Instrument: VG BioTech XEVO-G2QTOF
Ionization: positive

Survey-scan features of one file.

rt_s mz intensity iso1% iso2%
190 668.233 3.0e2 - -
190 325.099 2.1e2 - -
190 668.204 1.6e2 - -
190 129.091 1.3e2 - -
191 227.164 7.0e2 - -
191 549.258 3.3e2 - -
191 393.154 2.2e2 - -
192 264.150 3.0e2 - -
192 223.130 1.4e2 - -
193 495.714 6.7e2 - -
193 642.297 3.9e2 - -
193 229.154 2.5e2 - -
193 474.180 2.5e2 - -
193 185.118 1.7e2 - -
196 425.135 5.5e2 - -
196 367.146 1.7e2 - -
197 127.039 6.1e2 - -
197 163.062 5.7e2 - -
197 145.049 4.9e2 - -
197 447.203 1.3e2 - -
198 206.082 5.2e2 - -
198 140.070 3.3e2 - -
198 457.110 1.3e2 - -
200 182.083 6.5e2 - -
200 1044.428 3.0e2 - -
200 461.185 2.6e2 - -
200 130.966 2.5e2 - -
200 139.039 2.1e2 - -
200 227.128 2.0e2 - -
200 387.144 1.9e2 - -
201 199.133 6.3e2 - -
201 171.139 6.0e2 - -
201 127.111 5.6e2 - -
201 656.277 5.4e2 - -
201 155.143 3.0e2 - -
201 1028.482 2.4e2 - -
201 654.271 1.9e2 - -
201 193.153 1.5e2 - -
204 151.109 5.3e2 - -
204 428.175 2.8e2 - -
204 443.129 2.4e2 - -
204 1010.416 1.6e2 - -
204 197.111 1.4e2 - -
205 139.074 5.3e2 - -
205 610.289 3.3e2 - -
205 757.239 1.2e2 - -
206 438.192 5.6e2 - -
206 165.054 2.0e2 - -
206 153.087 1.4e2 - -
206 135.079 1.1e2 - -
207 151.075 3.2e2 - -
208 147.116 6.6e2 - -
208 1010.468 5.9e2 - -
208 430.219 5.9e2 - -
208 549.255 5.3e2 - -
208 165.091 4.8e2 - -
208 769.327 4.0e2 - -
208 755.354 2.8e2 - -
208 211.167 2.7e2 - -
208 167.106 2.4e2 - -
209 374.218 6.6e2 - -
209 137.095 5.7e2 - -
209 169.084 2.9e2 - -
209 121.099 2.3e2 - -
209 350.149 2.1e2 - -
209 595.171 1.7e2 - -
212 183.105 2.8e2 - -
212 111.019 1.9e2 - -
213 629.295 4.1e2 - -
213 339.114 2.9e2 - -
214 133.101 5.3e2 - -
214 1203.301 1.8e2 - -
215 920.257 5.4e2 - -
215 421.153 5.0e2 - -
215 125.097 1.8e2 - -
215 182.986 1.5e2 - -
216 163.041 4.1e2 - -
216 195.066 4.0e2 - -
216 227.167 3.7e2 - -
216 237.149 1.6e2 - -
216 504.258 1.4e2 - -
217 520.186 6.9e2 - -
217 409.129 6.1e2 25 -
217 409.114 3.6e2 - -
217 506.166 2.9e2 - -
217 477.187 2.6e2 - -
217 197.120 2.5e2 - -
217 109.100 2.3e2 - -
217 205.120 2.1e2 - -
219 622.267 4.0e2 - -
219 223.135 3.1e2 - -
219 949.251 2.8e2 - -
219 438.205 1.7e2 - -
219 249.147 1.7e2 - -
219 128.951 1.4e2 - -
220 502.190 6.3e2 - -
220 775.209 5.5e2 43 -
220 506.198 5.2e2 - -
220 427.171 4.2e2 - -
220 353.200 4.1e2 - -
220 243.159 2.9e2 - -
220 167.103 2.4e2 - -
220 135.115 2.3e2 - -
220 201.162 2.1e2 - -
220 151.036 1.8e2 - -
220 161.136 1.4e2 - -
220 381.135 6.3e2 - -
220 606.276 5.8e2 - -
220 343.085 2.8e2 - -
220 451.190 2.3e2 - -
220 145.025 2.2e2 - -
220 130.964 2.0e2 - -
220 192.144 1.9e2 - -
220 460.182 1.9e2 - -
220 549.246 1.9e2 - -
220 434.280 1.8e2 - -
220 480.176 1.4e2 - -
220 433.204 1.4e2 - -
220 441.151 1.3e2 - -
221 393.075 2.0e2 - -
221 381.129 5.4e2 - -
221 391.079 5.2e2 - -
221 185.117 2.7e2 - -
221 251.186 1.8e2 - -
221 125.059 1.5e2 - -
221 139.039 1.4e2 - -
221 542.206 1.2e2 - -
221 771.300 1.1e2 - -
221 769.325 5.8e2 - -
221 330.190 5.1e2 - -
221 219.172 2.1e2 - -
221 459.156 2.0e2 - -
221 722.237 1.2e2 - -
222 158.960 5.2e2 - -
222 502.199 5.0e2 - -
222 791.196 4.4e2 - -
222 181.123 3.9e2 - -
222 147.047 3.5e2 - -
222 183.137 3.1e2 - -
222 470.091 2.3e2 - -
222 110.021 2.3e2 - -
222 130.967 2.2e2 - -
222 462.248 2.2e2 - -
222 243.164 1.6e2 - -
222 640.292 1.5e2 - -
222 179.145 1.3e2 - -
222 769.313 6.1e2 - -
222 770.319 4.9e2 - -
222 456.146 3.3e2 - -
222 323.115 2.8e2 - -
222 325.110 2.0e2 - -
222 469.260 1.9e2 - -
222 123.116 1.6e2 - -
222 553.272 1.2e2 - -
223 216.125 6.6e2 - -
223 375.154 6.1e2 - -
223 185.081 5.0e2 - -
223 755.327 2.9e2 - -
223 407.142 1.9e2 - -
223 844.272 1.7e2 - -
225 125.096 1.3e2 - -
227 225.155 6.4e2 - -
227 253.143 5.4e2 - -
227 133.048 5.1e2 - -
227 211.136 5.0e2 - -
227 619.237 4.9e2 - -
227 576.268 4.5e2 - -
227 189.125 4.2e2 - -
227 589.183 4.1e2 - -
227 339.110 3.3e2 - -
227 414.172 3.0e2 - -
227 277.089 2.8e2 - -
227 217.072 2.7e2 - -
227 227.130 2.6e2 - -
227 85.026 2.2e2 - -
227 168.066 2.2e2 - -
227 107.085 1.9e2 - -
227 179.105 1.7e2 - -
227 465.245 1.4e2 - -
228 97.028 6.2e2 - -
228 603.263 4.4e2 - -
228 434.140 3.9e2 - -
228 438.229 3.1e2 - -
228 577.261 3.0e2 - -
228 223.060 2.3e2 - -
228 610.276 2.0e2 - -
228 360.171 2.0e2 - -
228 473.196 1.7e2 - -
229 951.280 3.9e2 - -
229 231.139 1.5e2 - -
229 119.083 1.2e2 - -
229 483.243 1.2e2 - -
230 604.249 4.2e2 - -
230 169.123 2.2e2 - -
230 455.190 1.8e2 - -
231 233.117 4.4e2 - -
231 604.263 4.2e2 - -
231 163.110 4.2e2 - -
231 594.278 4.0e2 - -
231 135.117 3.9e2 - -
231 189.127 2.3e2 - -
231 622.255 2.1e2 - -
231 110.018 1.6e2 - -
232 175.073 3.7e2 - -
232 640.275 2.8e2 - -
232 189.133 2.3e2 - -
235 649.115 3.9e2 - -
235 451.119 2.3e2 - -
236 622.285 1.4e2 - -
237 163.133 4.4e2 - -
237 949.251 3.9e2 - -
237 167.064 2.6e2 - -
237 370.185 2.5e2 - -
237 585.329 1.6e2 - -
239 417.153 6.4e2 - -
239 501.251 6.2e2 - -
239 504.199 3.8e2 - -
239 193.159 3.7e2 - -
239 223.132 2.7e2 - -
239 164.070 2.5e2 - -
239 599.241 2.1e2 - -
239 521.265 1.8e2 - -
239 684.268 1.7e2 - -
239 580.220 1.5e2 - -
240 182.082 6.7e2 - -
240 401.162 3.8e2 - -
240 519.262 3.3e2 - -
240 206.082 3.0e2 - -
240 434.278 2.2e2 - -
240 239.174 2.1e2 - -
240 523.212 1.8e2 - -
240 221.155 1.4e2 - -
240 219.172 1.4e2 - -
240 947.278 1.2e2 - -
241 569.244 5.3e2 - -
241 590.273 3.2e2 - -
241 476.225 2.9e2 - -
241 622.267 2.6e2 - -
241 130.964 2.0e2 - -
243 265.147 1.9e2 - -
243 513.183 1.3e2 - -
244 195.065 4.5e2 - -
244 325.121 2.1e2 - -
244 432.262 2.0e2 - -
244 642.290 1.5e2 - -
245 133.101 6.0e2 - -
245 329.249 5.8e2 - -
245 111.020 2.3e2 - -
246 149.095 1.9e2 - -
247 1185.401 6.1e2 - -
247 207.065 3.3e2 - -
247 541.228 1.7e2 - -
250 594.285 3.4e2 - -
250 210.162 2.7e2 - -
250 221.150 2.0e2 - -
250 127.040 1.9e2 - -
250 235.173 1.4e2 - -
250 413.210 1.2e2 - -
251 588.260 3.8e2 - -
251 633.127 3.2e2 - -
252 372.212 5.5e2 - -
252 129.054 3.3e2 - -
252 431.214 1.8e2 - -
252 499.223 1.6e2 - -
253 467.246 3.9e2 - -
253 559.236 2.3e2 - -
253 299.167 2.1e2 - -
253 536.272 2.0e2 - -
255 467.238 6.5e2 - -
255 591.269 1.9e2 - -
258 151.112 6.5e2 - -
258 406.202 3.5e2 - -
258 387.201 3.4e2 - -
258 604.346 3.1e2 - -
258 654.255 2.4e2 - -
258 181.124 1.5e2 - -
259 473.199 3.6e2 - -
259 729.309 3.2e2 - -
259 504.269 2.4e2 - -
259 628.261 2.2e2 - -
259 453.270 2.1e2 - -
259 251.162 1.8e2 - -
259 407.142 1.3e2 - -
260 267.176 4.7e2 - -
260 755.334 2.5e2 - -
260 1170.407 1.9e2 - -
260 419.171 1.8e2 - -
260 425.306 1.7e2 - -
260 237.146 1.4e2 - -
262 305.249 4.4e2 - -
262 469.247 3.9e2 - -
262 769.332 3.2e2 - -
262 127.038 3.2e2 - -
262 227.162 2.5e2 - -
262 151.073 1.8e2 - -
263 526.216 6.2e2 - -
263 585.238 6.0e2 - -
263 409.156 4.9e2 - -
263 1023.308 1.7e2 - -
265 285.185 5.8e2 - -
265 458.220 4.2e2 - -
265 158.961 4.2e2 - -
265 576.268 4.0e2 - -
265 181.050 2.9e2 - -
265 473.284 2.0e2 - -
265 574.289 1.7e2 - -
265 291.196 1.5e2 - -
266 604.264 6.8e2 - -
266 625.158 5.2e2 - -
266 207.066 4.1e2 - -
266 251.131 3.6e2 - -
266 147.116 3.1e2 - -
266 233.154 3.0e2 - -
266 109.101 1.8e2 - -
267 1169.379 6.2e2 - -
267 163.148 4.0e2 - -
267 439.285 3.5e2 - -
267 612.312 3.1e2 - -
267 427.317 1.6e2 - -
268 457.295 4.5e2 - -
268 453.262 4.0e2 - -
268 471.265 2.8e2 - -
268 303.233 2.8e2 - -
268 1169.445 2.6e2 - -
268 231.051 1.9e2 - -
268 110.020 1.4e2 - -
270 207.138 5.0e2 - -
270 601.238 2.3e2 - -
270 153.124 2.0e2 - -
271 119.084 6.1e2 - -
271 449.109 6.1e2 - -
271 622.259 5.8e2 44 -
271 787.196 4.0e2 - -
271 130.965 2.1e2 - -
271 121.100 1.8e2 - -
273 994.469 4.0e2 - -
275 549.227 4.0e2 - -
275 550.217 2.2e2 - -
277 125.059 4.4e2 - -
277 652.289 1.8e2 - -
278 642.292 5.0e2 - -
278 467.241 4.3e2 - -
281 167.069 6.5e2 - -
281 311.238 4.9e2 - -
281 549.215 4.0e2 - -
281 1192.497 3.4e2 - -
281 771.299 3.4e2 - -
281 165.125 1.7e2 - -
283 125.095 5.5e2 - -
283 741.330 4.7e2 - -
283 624.397 3.2e2 - -
283 1195.536 3.2e2 - -
284 1211.528 5.8e2 - -
284 469.253 4.0e2 - -
284 1066.466 3.0e2 - -
286 173.132 5.1e2 - -
286 503.255 4.8e2 - -
286 469.261 3.4e2 - -
286 736.312 3.0e2 - -
289 564.257 5.3e2 - -
289 123.116 3.3e2 - -
289 604.263 3.2e2 - -
289 801.425 2.7e2 - -
289 151.112 2.6e2 - -
289 369.119 1.9e2 - -
290 588.251 4.7e2 - -
290 522.204 3.4e2 - -
290 265.154 2.4e2 - -
292 740.352 5.8e2 - -
292 121.101 2.6e2 - -
292 557.264 2.4e2 - -
292 301.210 1.7e2 - -
296 565.206 6.3e2 - -
296 585.243 5.7e2 - -
296 311.234 5.2e2 - -
296 563.257 4.4e2 - -
296 485.257 4.3e2 - -
296 451.242 3.4e2 - -
296 317.209 3.0e2 - -
296 567.330 2.2e2 - -
297 811.339 5.9e2 - -
297 525.366 5.2e2 - -
297 421.263 4.4e2 - -
297 453.253 3.2e2 - -
297 287.201 2.9e2 - -
297 583.228 2.7e2 - -
297 551.212 2.3e2 - -
297 293.210 1.7e2 - -
297 433.238 1.6e2 - -
299 453.270 5.2e2 - -
299 827.435 4.1e2 - -
299 145.047 3.0e2 - -
299 109.030 2.5e2 - -
299 161.130 1.4e2 - -
299 470.260 1.2e2 - -
300 427.321 4.5e2 - -
300 125.096 4.3e2 - -
300 109.025 3.8e2 - -
303 460.305 6.0e2 - -
303 723.355 5.6e2 - -
